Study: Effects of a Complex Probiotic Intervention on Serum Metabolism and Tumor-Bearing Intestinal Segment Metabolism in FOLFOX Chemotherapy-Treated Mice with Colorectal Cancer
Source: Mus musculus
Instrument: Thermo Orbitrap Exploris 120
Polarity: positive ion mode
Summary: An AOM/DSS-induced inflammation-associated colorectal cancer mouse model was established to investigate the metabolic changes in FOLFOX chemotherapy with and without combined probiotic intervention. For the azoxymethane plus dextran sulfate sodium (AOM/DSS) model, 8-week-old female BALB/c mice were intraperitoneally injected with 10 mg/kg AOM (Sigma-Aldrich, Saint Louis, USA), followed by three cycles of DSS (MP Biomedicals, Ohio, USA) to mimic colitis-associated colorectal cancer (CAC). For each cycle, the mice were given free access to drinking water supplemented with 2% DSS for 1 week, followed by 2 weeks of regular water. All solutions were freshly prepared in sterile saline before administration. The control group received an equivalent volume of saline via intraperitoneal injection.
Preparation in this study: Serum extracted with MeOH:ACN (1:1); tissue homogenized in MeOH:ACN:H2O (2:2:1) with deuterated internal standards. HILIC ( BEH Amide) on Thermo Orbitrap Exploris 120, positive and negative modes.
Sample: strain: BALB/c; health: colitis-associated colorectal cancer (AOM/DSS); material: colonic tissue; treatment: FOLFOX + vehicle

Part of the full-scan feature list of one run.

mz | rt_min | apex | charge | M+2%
201.087 | 0.92 | 7.4e5 | - | -
288.155 | 0.92 | 4.2e5 | - | -
341.073 | 0.92 | 3.7e5 | - | -
502.314 | 0.92 | 3.2e5 | - | -
175.086 | 0.92 | 2.9e5 | - | -
258.279 | 0.92 | 2.6e5 | - | -
273.090 | 0.92 | 2.6e5 | - | -
313.154 | 0.92 | 2.1e5 | - | -
340.107 | 0.92 | 1.8e5 | - | -
507.269 | 0.93 | 1.9e6 | 1 | -
523.243 | 0.93 | 1.5e6 | 1 | 10
449.266 | 0.93 | 1.1e6 | 1 | -
140.002 | 0.93 | 9.8e5 | - | -
313.273 | 0.93 | 9.0e5 | - | -
170.092 | 0.93 | 8.6e5 | - | -
70.029 | 0.93 | 7.1e5 | - | -
304.284 | 0.93 | 3.4e5 | - | -
463.281 | 0.93 | 2.6e5 | - | -
187.071 | 0.93 | 2.0e5 | - | -
385.306 | 0.93 | 1.8e5 | - | -
407.240 | 0.94 | 1.6e6 | 1 | -
423.214 | 0.94 | 1.0e6 | 1 | -
175.050 | 0.94 | 6.3e5 | - | -
87.055 | 0.94 | 3.7e5 | - | -
432.419 | 0.94 | 2.9e5 | - | -
88.050 | 0.94 | 2.8e5 | - | -
158.165 | 0.96 | 5.7e5 | - | -
355.248 | 0.96 | 5.5e5 | - | -
532.313 | 0.96 | 5.2e5 | 1 | -
167.048 | 0.96 | 2.9e5 | - | -
446.399 | 0.96 | 2.6e5 | - | -
140.118 | 0.97 | 5.2e5 | - | -
126.102 | 0.97 | 2.8e5 | - | -
158.012 | 0.97 | 2.1e5 | - | -
545.225 | 0.97 | 2.1e5 | - | -
151.061 | 0.98 | 1.3e6 | 1 | -
283.103 | 0.98 | 6.2e5 | - | -
400.342 | 0.98 | 5.3e5 | - | -
199.999 | 0.98 | 3.3e5 | - | -
321.059 | 0.98 | 2.9e5 | - | -
536.265 | 0.98 | 2.5e5 | 1 | -
552.238 | 0.98 | 2.4e5 | - | -
123.941 | 0.98 | 2.1e5 | - | -
305.085 | 0.98 | 1.8e5 | - | -
199.001 | 0.99 | 4.6e5 | - | -
188.201 | 0.99 | 3.9e5 | - | -
112.050 | 0.99 | 3.6e5 | - | -
676.454 | 0.99 | 3.4e5 | - | -
113.046 | 0.99 | 3.3e5 | - | -
124.024 | 0.99 | 2.9e5 | - | -
184.003 | 0.99 | 2.6e5 | - | -
168.025 | 0.99 | 2.2e5 | - | -
178.070 | 0.99 | 1.9e5 | - | -
351.216 | 0.99 | 1.9e5 | - | -
244.129 | 1.00 | 6.0e5 | - | -
272.160 | 1.00 | 4.5e5 | - | -
678.470 | 1.00 | 4.5e5 | 1 | -
305.153 | 1.00 | 2.4e5 | - | -
202.216 | 1.00 | 2.1e5 | - | -
107.967 | 1.00 | 2.0e5 | - | -
498.401 | 1.01 | 2.8e5 | 1 | -
307.074 | 1.02 | 4.5e5 | - | -
116.070 | 1.02 | 3.2e5 | - | -
453.343 | 1.03 | 8.2e5 | 1 | -
375.130 | 1.03 | 7.5e5 | 1 | -
184.064 | 1.03 | 6.0e5 | - | -
232.129 | 1.03 | 3.8e5 | - | -
409.199 | 1.03 | 3.2e5 | 1 | -
674.439 | 1.03 | 1.8e5 | 1 | -
83.060 | 1.04 | 2.2e6 | - | -
650.439 | 1.04 | 7.2e5 | 1 | -
174.066 | 1.04 | 5.7e5 | - | -
162.066 | 1.04 | 4.6e5 | - | -
97.039 | 1.04 | 4.2e5 | - | -
350.210 | 1.04 | 2.6e5 | - | -
139.050 | 1.04 | 2.1e5 | - | -
80.948 | 1.04 | 2.1e5 | - | -
331.205 | 1.05 | 1.8e6 | 1 | -
468.405 | 1.05 | 3.5e5 | - | -
96.922 | 1.05 | 3.0e5 | - | -
162.055 | 1.05 | 2.8e5 | - | -
112.896 | 1.05 | 2.5e5 | - | -
300.253 | 1.05 | 2.4e5 | - | -
239.102 | 1.05 | 2.2e5 | - | -
556.330 | 1.05 | 1.8e5 | - | -
131.118 | 1.07 | 4.4e5 | - | -
156.984 | 1.07 | 2.3e5 | - | -
739.101 | 1.08 | 6.1e5 | - | -
743.095 | 1.08 | 5.5e5 | - | -
79.230 | 1.08 | 4.8e5 | - | -
718.021 | 1.08 | 4.3e5 | - | -
720.018 | 1.08 | 3.3e5 | - | -
745.092 | 1.08 | 2.9e5 | - | -
137.065 | 1.08 | 2.8e5 | - | -
740.085 | 1.08 | 1.9e5 | - | -
733.996 | 1.09 | 8.3e5 | - | -
741.098 | 1.09 | 7.0e5 | - | -
731.999 | 1.09 | 6.8e5 | - | -
735.993 | 1.09 | 6.3e5 | - | -
79.008 | 1.09 | 5.6e5 | - | -
